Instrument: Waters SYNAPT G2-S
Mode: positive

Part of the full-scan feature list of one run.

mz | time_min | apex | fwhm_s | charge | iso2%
457.9626 | 8.13 | 6.9e2 | 28 | - | -
346.0452 | 8.13 | 6.0e2 | 20 | - | -
101.0084 | 8.13 | 5.4e2 | 36 | - | -
206.1278 | 8.13 | 5.3e2 | 45 | - | -
125.0263 | 8.13 | 5.3e2 | 43 | - | -
395.1673 | 8.13 | 4.2e2 | 100 | - | -
187.9565 | 8.13 | 3.6e2 | 23 | - | -
381.2496 | 8.13 | 3.3e2 | 17 | - | -
496.3376 | 8.13 | 3.2e2 | 32 | - | -
415.2520 | 8.13 | 3.1e2 | 36 | - | -
148.0040 | 8.19 | 9.5e2 | 23 | - | -
511.8979 | 8.19 | 7.9e2 | 23 | - | -
495.9236 | 8.19 | 7.9e2 | 28 | - | -
147.9909 | 8.19 | 7.5e2 | 25 | - | -
620.9282 | 8.19 | 7.4e2 | 25 | - | -
204.9954 | 8.19 | 7.3e2 | 36 | - | -
386.9503 | 8.19 | 7.2e2 | 12 | - | -
783.8996 | 8.19 | 7.1e2 | 17 | - | -
104.0708 | 8.19 | 6.2e2 | 25 | - | -
207.0325 | 8.19 | 6.0e2 | 60 | - | -
398.0300 | 8.19 | 5.9e2 | 25 | - | -
527.8744 | 8.19 | 5.1e2 | 15 | - | -
761.9146 | 8.19 | 4.9e2 | 17 | - | -
294.9882 | 8.19 | 4.6e2 | 20 | - | -
556.4391 | 8.19 | 4.5e2 | 45 | - | -
799.8692 | 8.19 | 4.1e2 | 17 | - | -
297.2151 | 8.19 | 3.8e2 | 23 | - | -
236.1645 | 8.19 | 3.6e2 | 65 | - | -
253.1917 | 8.19 | 3.5e2 | 35 | - | -
512.4127 | 8.19 | 3.2e2 | 53 | - | -
408.9416 | 8.19 | 3.2e2 | 40 | - | -
228.0998 | 8.25 | 9.9e2 | 12 | - | -
226.1434 | 8.25 | 8.6e2 | 52 | - | -
125.1093 | 8.25 | 7.6e2 | 32 | - | -
322.2101 | 8.25 | 7.2e2 | 36 | - | -
350.9252 | 8.25 | 6.7e2 | 20 | - | -
415.9922 | 8.25 | 6.2e2 | 25 | - | -
369.2483 | 8.25 | 6.1e2 | 20 | - | -
375.0984 | 8.25 | 5.4e2 | 32 | - | -
658.8965 | 8.25 | 5.1e2 | 28 | - | -
255.0900 | 8.25 | 5.0e2 | 48 | - | -
209.2010 | 8.25 | 4.6e2 | 89 | - | -
206.1395 | 8.25 | 4.3e2 | 61 | - | -
231.2513 | 8.25 | 4.2e2 | 36 | - | -
306.3057 | 8.25 | 4.0e2 | 132 | - | -
326.9649 | 8.25 | 3.7e2 | 20 | - | -
127.0735 | 8.25 | 3.6e2 | 35 | - | -
103.0758 | 8.25 | 3.5e2 | 28 | - | -
175.1176 | 8.25 | 3.4e2 | 33 | - | -
231.0834 | 8.25 | 3.3e2 | 25 | - | -
251.0464 | 8.25 | 3.3e2 | 33 | - | -
111.0920 | 8.25 | 3.2e2 | 65 | - | -
324.9852 | 8.25 | 2.9e2 | 35 | - | -
294.2030 | 8.25 | 2.6e2 | 33 | - | -
121.0400 | 8.33 | 1.0e3 | 28 | - | -
276.1439 | 8.33 | 8.0e2 | 20 | - | -
429.2432 | 8.33 | 7.5e2 | 28 | - | -
415.0322 | 8.33 | 7.3e2 | 36 | - | -
170.1363 | 8.33 | 6.7e2 | 40 | - | -
190.1438 | 8.33 | 6.1e2 | 40 | - | -
210.1859 | 8.33 | 5.1e2 | 28 | - | -
316.9823 | 8.33 | 4.8e2 | 20 | - | -
180.9784 | 8.33 | 3.3e2 | 36 | - | -
371.3257 | 8.33 | 2.9e2 | 40 | - | -
221.0856 | 8.33 | 2.9e2 | 21 | - | -
306.3085 | 8.33 | 2.6e2 | 28 | - | -
143.0190 | 8.38 | 7.8e2 | 12 | - | -
143.0317 | 8.38 | 7.7e2 | 16 | - | -
327.2039 | 8.38 | 6.7e2 | 33 | - | -
164.0917 | 8.38 | 5.7e2 | 33 | - | -
206.1016 | 8.38 | 5.3e2 | 20 | - | -
283.0463 | 8.38 | 5.3e2 | 40 | - | -
287.1647 | 8.38 | 3.9e2 | 35 | - | -
354.2030 | 8.38 | 3.2e2 | 23 | - | -
309.1801 | 8.38 | 3.0e2 | 45 | - | -
412.2136 | 8.38 | 3.0e2 | 28 | - | -
458.2214 | 8.38 | 2.8e2 | 25 | - | -
343.0141 | 8.38 | 2.2e2 | 28 | - | -
103.0391 | 8.46 | 1.0e3 | 16 | - | -
168.0671 | 8.46 | 7.8e2 | 33 | - | -
395.0941 | 8.46 | 4.9e2 | 16 | - | -
191.0544 | 8.46 | 4.0e2 | 36 | - | -
209.1284 | 8.46 | 3.7e2 | 25 | - | -
225.1466 | 8.46 | 3.2e2 | 36 | - | -
763.2193 | 8.52 | 6.7e2 | 36 | - | -
356.0714 | 8.52 | 6.5e2 | 65 | - | -
285.1449 | 8.52 | 3.5e2 | 20 | - | -
138.0914 | 8.52 | 3.1e2 | 35 | - | -
277.0877 | 8.60 | 5.6e2 | 25 | - | -
114.8937 | 8.60 | 5.1e2 | 20 | - | -
177.1115 | 8.60 | 3.5e2 | 20 | - | -
152.1073 | 8.60 | 3.2e2 | 68 | - | -
486.5049 | 8.60 | 2.8e2 | 20 | - | -
267.1355 | 8.66 | 5.7e2 | 15 | - | -
252.1698 | 8.66 | 4.5e2 | 43 | - | -
506.2745 | 8.66 | 3.8e2 | 28 | - | -
158.1294 | 8.71 | 7.6e2 | 16 | - | -
199.1816 | 8.71 | 5.4e2 | 16 | - | -
342.0152 | 8.71 | 5.3e2 | 40 | - | -
166.0862 | 8.71 | 3.0e2 | 52 | - | -
310.1919 | 8.71 | 2.2e2 | 20 | - | -
409.1826 | 8.79 | 1.0e3 | 48 | - | -
574.6291 | 8.79 | 7.6e2 | 28 | - | -
162.8999 | 8.79 | 6.4e2 | 32 | - | -
388.7197 | 8.79 | 5.9e2 | 28 | - | -
576.6354 | 8.79 | 4.8e2 | 33 | - | -
784.1372 | 8.79 | 3.8e2 | 40 | 3 | -
430.2418 | 8.79 | 3.0e2 | 52 | - | -
606.6408 | 8.85 | 1.0e3 | 17 | - | -
298.8131 | 8.85 | 1.0e3 | 40 | - | -
375.2131 | 8.85 | 1.0e3 | 40 | 1 | -
468.7288 | 8.85 | 9.9e2 | 33 | - | -
654.6080 | 8.85 | 9.7e2 | 25 | - | -
136.9409 | 8.85 | 9.6e2 | 21 | - | -
526.6294 | 8.85 | 9.4e2 | 33 | - | -
347.1811 | 8.85 | 9.4e2 | 36 | - | -
690.5718 | 8.85 | 8.8e2 | 28 | - | -
514.6984 | 8.85 | 8.7e2 | 17 | - | -
574.6360 | 8.85 | 8.4e2 | 33 | - | -
728.5268 | 8.85 | 7.7e2 | 28 | - | -
609.5960 | 8.85 | 7.7e2 | 20 | - | -
730.5286 | 8.85 | 7.6e2 | 25 | - | -
444.6852 | 8.85 | 7.4e2 | 28 | - | -
551.6329 | 8.85 | 7.1e2 | 25 | - | -
374.7495 | 8.85 | 7.0e2 | 17 | - | -
560.6190 | 8.85 | 7.0e2 | 23 | - | -
512.6603 | 8.85 | 6.8e2 | 20 | - | -
483.2170 | 8.85 | 6.5e2 | 48 | - | -
414.7591 | 8.85 | 6.4e2 | 25 | - | -
255.0904 | 8.85 | 6.2e2 | 33 | - | -
646.5716 | 8.85 | 6.0e2 | 23 | - | -
521.6501 | 8.85 | 5.6e2 | 28 | - | -
156.0426 | 8.85 | 5.3e2 | 40 | - | -
396.7896 | 8.85 | 5.2e2 | 33 | - | -
446.6813 | 8.85 | 5.1e2 | 28 | - | -
730.5175 | 8.85 | 5.0e2 | 23 | - | -
584.5977 | 8.85 | 4.8e2 | 28 | - | -
222.8237 | 8.85 | 4.2e2 | 21 | - | -
514.6667 | 8.85 | 4.2e2 | 20 | - | -
614.6545 | 8.85 | 4.0e2 | 21 | - | -
550.6736 | 8.93 | 1.1e3 | 33 | - | -
790.5313 | 8.93 | 9.6e2 | 17 | - | -
438.7220 | 8.93 | 9.2e2 | 36 | - | -
289.1401 | 8.93 | 8.9e2 | 32 | - | -
522.6525 | 8.93 | 8.3e2 | 17 | - | -
456.6945 | 8.93 | 8.0e2 | 25 | - | -
439.1924 | 8.93 | 7.4e2 | 48 | - | -
453.2065 | 8.93 | 7.0e2 | 32 | - | -
648.5715 | 8.93 | 6.6e2 | 25 | - | -
330.8185 | 8.93 | 6.4e2 | 28 | - | -
492.6905 | 8.93 | 6.0e2 | 36 | - | -
552.6742 | 8.93 | 5.1e2 | 17 | - | -
470.7257 | 8.93 | 4.9e2 | 28 | - | -
728.5410 | 8.93 | 4.7e2 | 23 | - | -
356.7762 | 8.93 | 4.3e2 | 25 | - | -
799.2339 | 8.93 | 4.2e2 | 33 | - | -
494.6874 | 8.93 | 4.1e2 | 33 | - | -
582.6186 | 8.93 | 4.0e2 | 28 | - | -
826.5080 | 8.93 | 4.0e2 | 23 | - | -
744.5517 | 8.93 | 3.7e2 | 20 | - | -
390.7173 | 8.93 | 3.5e2 | 25 | - | -
682.5839 | 8.93 | 2.4e2 | 35 | - | -
692.5686 | 8.99 | 1.0e3 | 25 | - | -
527.2435 | 8.99 | 5.2e2 | 63 | - | -
674.5869 | 8.99 | 5.0e2 | 28 | - | -
594.6068 | 8.99 | 4.9e2 | 33 | - | -
542.6516 | 8.99 | 4.6e2 | 21 | - | -
582.5949 | 8.99 | 4.3e2 | 28 | - | -
146.0814 | 8.99 | 4.1e2 | 15 | - | -
641.5885 | 8.99 | 4.0e2 | 20 | - | -
791.5183 | 8.99 | 3.9e2 | 17 | - | -
271.2026 | 8.99 | 3.8e2 | 40 | - | -
389.1916 | 8.99 | 3.5e2 | 40 | - | -
536.6822 | 8.99 | 2.8e2 | 17 | - | -
690.1964 | 8.99 | 2.2e2 | 48 | - | -
550.6317 | 9.07 | 1.0e3 | 23 | - | -
799.2448 | 9.07 | 8.2e2 | 189 | - | -
497.2325 | 9.07 | 5.4e2 | 45 | - | -
709.1312 | 9.07 | 4.8e2 | 28 | - | -
430.0896 | 9.07 | 3.3e2 | 33 | - | -
242.2850 | 9.07 | 3.3e2 | 20 | - | -
489.3172 | 9.07 | 3.1e2 | 43 | - | -
332.7883 | 9.07 | 2.6e2 | 28 | - | -
150.1125 | 9.13 | 1.0e3 | 41 | - | -
101.0714 | 9.13 | 1.0e3 | 20 | - | -
166.1077 | 9.13 | 9.9e2 | 36 | - | -
195.1212 | 9.13 | 7.3e2 | 133 | - | -
189.1589 | 9.13 | 6.2e2 | 32 | - | -
459.4734 | 9.13 | 5.1e2 | 76 | - | -
181.1336 | 9.13 | 5.1e2 | 153 | - | -
206.1176 | 9.13 | 4.9e2 | 52 | - | -
691.5607 | 9.13 | 4.5e2 | 28 | - | -
688.1863 | 9.13 | 3.7e2 | 45 | - | -
158.1176 | 9.13 | 3.2e2 | 28 | - | -
275.1595 | 9.18 | 1.1e3 | 16 | - | -
125.0714 | 9.18 | 7.4e2 | 32 | - | -
237.1955 | 9.18 | 6.2e2 | 65 | - | -
195.1122 | 9.18 | 5.0e2 | 28 | - | -
689.1948 | 9.18 | 4.9e2 | 16 | - | -
234.1853 | 9.18 | 4.3e2 | 28 | - | -
